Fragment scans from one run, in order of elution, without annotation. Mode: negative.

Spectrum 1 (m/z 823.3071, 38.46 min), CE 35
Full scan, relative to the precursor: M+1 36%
strong (>30%): 694.4745 805.4171 806.4274
medium (5-30%): 676.3581 695.5475 779.3958 780.5259 789.4667 793.4898 794.5395
weak (<5%): 305.1543 466.3475 546.3301 595.3848 596.2745 650.2556 675.1854 677.3434 708.4470 709.6367 761.4908 762.6340 787.4274 788.4262 792.6050 801.4113 807.3555 814.5241

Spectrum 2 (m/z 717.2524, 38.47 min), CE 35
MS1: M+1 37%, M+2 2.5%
strong (>30%): 698.3978 699.3347
medium (5-30%): 457.3451 472.6840 556.5465 586.1221 655.1382 672.4937 673.3738 680.3620 681.4673 686.5257 687.4263
weak (<5%): 261.7615 357.3158 454.4971 471.2838 489.3847 501.3882 517.3557 587.5516 588.4577 601.4915 602.5552 611.5130 652.5258 700.3761 707.5560

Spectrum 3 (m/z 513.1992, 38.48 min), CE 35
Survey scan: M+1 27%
strong (>30%): 495.2189
medium (5-30%): 291.1560
weak (<5%): 257.0709 407.3516 451.3439 468.4221

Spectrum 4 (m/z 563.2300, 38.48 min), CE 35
strong (>30%): 431.2704 518.2883 544.3282
medium (5-30%): 229.2081 276.3321 281.1122 283.1633 301.0856 307.1357 319.1812 378.0364 380.3379 397.2433 398.3812 403.4928 429.1610 430.2642 432.4045 434.6531 502.3314 506.4896 519.3104 520.5660 527.9201 532.4347 542.3652 545.4074
weak (<5%): 528.5345

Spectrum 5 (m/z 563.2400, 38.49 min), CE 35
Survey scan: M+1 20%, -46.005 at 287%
strong (>30%): 431.1741 518.4433 544.3250 545.3204
medium (5-30%): 233.9327 238.0451 261.1512 262.0049 272.1611 282.2892 303.2479 322.0786 327.1772 349.4191 350.0579 355.1211 376.2629 378.3030 379.3847 398.3242 429.4792 430.2657 432.1820 477.8492 511.6124 532.0913 554.0261 554.9799

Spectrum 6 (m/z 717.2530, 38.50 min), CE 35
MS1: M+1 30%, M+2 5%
strong (>30%): 672.4703 698.4000
medium (5-30%): 357.3669 440.1679 453.4153 472.4185 556.8458 569.3229 587.3669 654.6076 686.4694 699.4025
weak (<5%): 241.1357 358.3386 397.3867 398.3616 456.4781 473.1608 495.3516 517.2639 551.6022 586.2440 588.3857 601.3282 652.4559 673.4639 680.3575 707.5829

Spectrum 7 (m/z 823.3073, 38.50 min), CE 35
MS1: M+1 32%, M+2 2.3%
strong (>30%): 694.4222 805.4186 806.4155
medium (5-30%): 676.4277 695.4700 779.5158 780.4994 789.3315 793.3865 794.5062 814.6548
weak (<5%): 466.4063 546.3753 595.4263 624.2787 632.4942 650.3799 677.4339 692.5599 708.4789 709.6377 736.4171 761.3802 775.5782 787.5785 788.3978 802.2631 807.4514

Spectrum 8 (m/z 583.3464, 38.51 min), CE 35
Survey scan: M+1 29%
strong (>30%): 539.4104
weak (<5%): 565.3660

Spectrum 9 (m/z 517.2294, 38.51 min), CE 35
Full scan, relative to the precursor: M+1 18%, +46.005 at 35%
strong (>30%): 205.0922 385.1788
medium (5-30%): 153.0019 161.0538 191.0555 206.1899 223.0476 365.1652 386.2559 499.3242
weak (<5%): 154.1085 224.1547 227.0991 232.8920 474.4617 487.3815 488.4237 500.3047

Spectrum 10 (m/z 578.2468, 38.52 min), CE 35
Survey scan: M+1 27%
strong (>30%): 560.2856

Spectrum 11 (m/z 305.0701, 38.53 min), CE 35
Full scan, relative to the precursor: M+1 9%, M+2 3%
strong (>30%): 96.8267 225.1640

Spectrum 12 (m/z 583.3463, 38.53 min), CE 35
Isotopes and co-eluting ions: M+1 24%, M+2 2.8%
strong (>30%): 539.3706
weak (<5%): 565.3945

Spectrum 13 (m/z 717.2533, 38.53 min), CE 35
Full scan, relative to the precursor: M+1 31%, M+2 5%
strong (>30%): 698.4070
medium (5-30%): 453.3331 454.3276 587.4777 672.4450 680.4016 686.4994 687.4564 699.3926 707.4830
weak (<5%): 241.1725 357.3049 358.1274 397.4667 398.4025 472.5595 489.3374 551.3221 569.4964 586.4627 601.3310 628.0408 652.5560 673.5028 683.5172 700.3580

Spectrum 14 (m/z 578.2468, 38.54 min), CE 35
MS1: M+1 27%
strong (>30%): 561.3567
medium (5-30%): 562.3320

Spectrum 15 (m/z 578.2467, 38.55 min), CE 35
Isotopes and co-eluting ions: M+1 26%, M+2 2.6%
strong (>30%): 560.3026
weak (<5%): 429.2485

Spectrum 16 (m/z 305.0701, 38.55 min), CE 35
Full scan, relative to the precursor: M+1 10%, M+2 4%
strong (>30%): 96.7754 225.1513

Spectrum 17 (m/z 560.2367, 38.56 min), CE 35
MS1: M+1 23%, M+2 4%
strong (>30%): 378.2354 396.2657 429.1927 542.4011
medium (5-30%): 237.1937 239.1668 260.2402 261.1573 281.1896 318.1957 541.5635
weak (<5%): 241.2477 265.0233 314.2584 472.2916 515.4179 516.3132 524.3458 551.4084

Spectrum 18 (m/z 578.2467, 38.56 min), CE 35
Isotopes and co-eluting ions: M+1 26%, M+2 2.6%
strong (>30%): 561.3169
medium (5-30%): 562.3109

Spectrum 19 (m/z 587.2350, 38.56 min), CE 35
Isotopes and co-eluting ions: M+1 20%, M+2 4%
strong (>30%): 443.2459 485.3387
medium (5-30%): 525.4025 542.4800 551.3221 568.3615 569.3304
weak (<5%): 543.3569 552.3057

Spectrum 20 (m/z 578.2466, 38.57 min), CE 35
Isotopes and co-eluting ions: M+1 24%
strong (>30%): 560.2701

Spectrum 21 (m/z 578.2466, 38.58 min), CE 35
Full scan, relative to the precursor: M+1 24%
strong (>30%): 560.3040 561.3035

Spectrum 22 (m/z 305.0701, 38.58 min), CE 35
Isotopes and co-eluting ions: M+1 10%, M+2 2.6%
strong (>30%): 96.9102 225.1864

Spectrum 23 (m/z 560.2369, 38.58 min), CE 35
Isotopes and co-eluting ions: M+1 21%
strong (>30%): 378.1322 396.2785 429.1743 542.3200
medium (5-30%): 237.1984 239.1372 260.1859 261.2222 281.1719 318.2156 541.4563
weak (<5%): 241.1834 265.1463 334.3339 472.3151 515.5368 524.3152 550.7279

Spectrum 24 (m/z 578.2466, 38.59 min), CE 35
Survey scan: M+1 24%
strong (>30%): 561.3183
medium (5-30%): 562.2949

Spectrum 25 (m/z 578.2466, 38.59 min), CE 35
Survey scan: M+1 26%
strong (>30%): 560.3178
medium (5-30%): 561.2969

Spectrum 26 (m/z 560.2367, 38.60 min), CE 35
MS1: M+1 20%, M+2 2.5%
strong (>30%): 378.1577 396.2844 429.1826 542.3011
medium (5-30%): 237.1786 239.2114 241.0645 260.1390 261.2043 281.1580 318.2488 515.4033 541.5120
weak (<5%): 265.0785 334.2307 472.2427 516.3090

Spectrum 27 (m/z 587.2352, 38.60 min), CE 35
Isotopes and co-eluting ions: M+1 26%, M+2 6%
strong (>30%): 443.2289 485.3552
medium (5-30%): 525.4710 542.4094 543.3942 551.3194 568.3494 569.2969
weak (<5%): 524.8605

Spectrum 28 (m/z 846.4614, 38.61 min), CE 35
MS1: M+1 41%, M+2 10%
strong (>30%): 328.2668 827.3993 828.4277
medium (5-30%): 517.2737 730.4117 801.5104 802.4469 809.3961 810.4153 815.5612
weak (<5%): 634.5071 713.4485 757.4454 783.6004 784.4786 814.7977 816.4785 829.3837

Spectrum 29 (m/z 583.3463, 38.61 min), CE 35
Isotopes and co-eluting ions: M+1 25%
strong (>30%): 539.3917 540.4103
weak (<5%): 565.3743 566.3572

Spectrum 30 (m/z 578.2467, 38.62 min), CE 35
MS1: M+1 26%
strong (>30%): 560.3077
medium (5-30%): 561.3680

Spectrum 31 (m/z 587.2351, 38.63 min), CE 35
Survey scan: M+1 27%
strong (>30%): 443.2856 485.2759
medium (5-30%): 525.2399 542.3549 551.3749 568.3576 569.4185
weak (<5%): 543.4825 552.4339

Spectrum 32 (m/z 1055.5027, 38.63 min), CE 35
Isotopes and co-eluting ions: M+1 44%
strong (>30%): 993.4861 1011.5406 1037.4791 1038.5762
medium (5-30%): 373.2291 471.4482 583.2589 619.4812 747.5621 765.3915 809.4740 873.0317 897.4686 941.3784 959.2021 976.3499 981.5509 994.5319 1020.3568 1021.5050 1025.4448
weak (<5%): 557.7847 663.3300 784.0066 919.7567 963.6521 977.4919 1018.8859

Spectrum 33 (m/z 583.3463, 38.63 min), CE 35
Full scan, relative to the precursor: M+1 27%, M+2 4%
strong (>30%): 539.4551 540.4714
weak (<5%): 565.3654 566.3658

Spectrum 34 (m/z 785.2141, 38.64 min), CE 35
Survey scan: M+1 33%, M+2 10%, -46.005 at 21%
strong (>30%): 766.4245 767.3646
medium (5-30%): 341.2861 424.2955 441.3596 442.2482 538.2793 556.2938 557.3931 723.4765 740.4269 741.4207 749.3525
weak (<5%): 361.2010 423.3271 443.3462 523.1204 539.3077 584.4986 668.4853 669.4348 684.4057 722.2933 748.3741 754.4160 755.5559 762.9009 775.5710

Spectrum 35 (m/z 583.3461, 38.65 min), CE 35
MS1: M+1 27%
strong (>30%): 539.4189 540.4067
weak (<5%): 565.4078 566.5218

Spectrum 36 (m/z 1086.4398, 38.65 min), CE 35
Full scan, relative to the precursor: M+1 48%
strong (>30%): 1068.4160
medium (5-30%): 1067.5920
weak (<5%): 652.5618 669.3641 749.1329 1023.8005

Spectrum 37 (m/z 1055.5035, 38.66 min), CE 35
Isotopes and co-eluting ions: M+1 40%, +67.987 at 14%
strong (>30%): 993.4673 1011.4391 1037.4448 1038.4619
medium (5-30%): 619.3197 747.4777 765.4218 809.3062 941.5613 975.7085 976.4866 977.4778 994.4261 1019.7378 1020.4893 1021.4169
weak (<5%): 373.3589 471.1676 539.4904 583.3525 636.4106 783.4421 791.3768 879.3889 907.4630 923.7185 959.2271 1003.4858

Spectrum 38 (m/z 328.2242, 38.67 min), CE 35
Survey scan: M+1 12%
strong (>30%): 115.9693 130.0377 197.0310 211.2202
weak (<5%): 183.0319 309.3311

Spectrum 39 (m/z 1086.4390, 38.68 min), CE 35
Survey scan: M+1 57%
strong (>30%): 1068.3560
weak (<5%): 652.4053 749.4260

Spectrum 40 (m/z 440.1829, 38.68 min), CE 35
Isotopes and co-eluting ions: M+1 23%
strong (>30%): 257.1905 311.2569
medium (5-30%): 128.0043 396.3358
weak (<5%): 145.8664 164.0432 421.5084 422.2860

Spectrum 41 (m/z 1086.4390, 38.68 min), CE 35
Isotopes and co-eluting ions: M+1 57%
strong (>30%): 1069.4878
medium (5-30%): 1068.6752
weak (<5%): 750.4586 1042.7186 1051.0693

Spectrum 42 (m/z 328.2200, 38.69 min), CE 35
strong (>30%): 115.9306 130.0594 197.1600 284.2632
medium (5-30%): 211.2102
weak (<5%): 215.0795 256.3086 266.1562 310.1402

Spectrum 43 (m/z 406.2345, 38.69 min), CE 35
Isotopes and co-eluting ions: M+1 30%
strong (>30%): 180.0920 362.3777
medium (5-30%): 163.0656 225.2357 242.2284 300.2795
weak (<5%): 293.2426

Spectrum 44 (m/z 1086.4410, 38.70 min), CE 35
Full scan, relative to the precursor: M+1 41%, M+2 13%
strong (>30%): 1068.3569
weak (<5%): 652.3758 749.4680 1050.5311

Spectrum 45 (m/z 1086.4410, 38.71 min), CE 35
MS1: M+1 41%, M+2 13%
strong (>30%): 1068.5674 1069.4341
weak (<5%): 653.4720 749.4125 1051.5825

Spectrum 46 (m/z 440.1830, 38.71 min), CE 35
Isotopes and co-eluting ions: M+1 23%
strong (>30%): 257.1414 311.1569
medium (5-30%): 127.9939 396.3176
weak (<5%): 164.1602 422.3428

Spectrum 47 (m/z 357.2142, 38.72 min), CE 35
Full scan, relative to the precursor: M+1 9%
strong (>30%): 323.2792 340.2742
medium (5-30%): 130.0321 226.1906 243.1442
weak (<5%): 209.2015

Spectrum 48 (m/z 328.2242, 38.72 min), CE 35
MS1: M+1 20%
strong (>30%): 129.9798 284.2744
medium (5-30%): 115.9683 197.0988
weak (<5%): 199.2267 211.1507

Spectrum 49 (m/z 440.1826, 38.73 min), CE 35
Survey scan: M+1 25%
strong (>30%): 257.1741 311.1511
medium (5-30%): 128.0372 396.3175
weak (<5%): 146.0806 163.9634 422.2584

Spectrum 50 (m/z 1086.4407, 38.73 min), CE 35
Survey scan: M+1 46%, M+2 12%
strong (>30%): 1068.4031 1069.3848
weak (<5%): 652.2921 653.3620 750.4252 1051.4568

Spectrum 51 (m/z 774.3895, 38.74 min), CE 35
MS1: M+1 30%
strong (>30%): 738.3654 756.5162
medium (5-30%): 611.5562 612.4256 730.4752 755.9031
weak (<5%): 503.4724 683.7675 684.5319 694.5099

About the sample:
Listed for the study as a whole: food metagenome, blank sample
Mass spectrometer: LTQ-FT (Thermo Fisher Scientific)
Sample: food: Natto; organism: food metagenome
Study: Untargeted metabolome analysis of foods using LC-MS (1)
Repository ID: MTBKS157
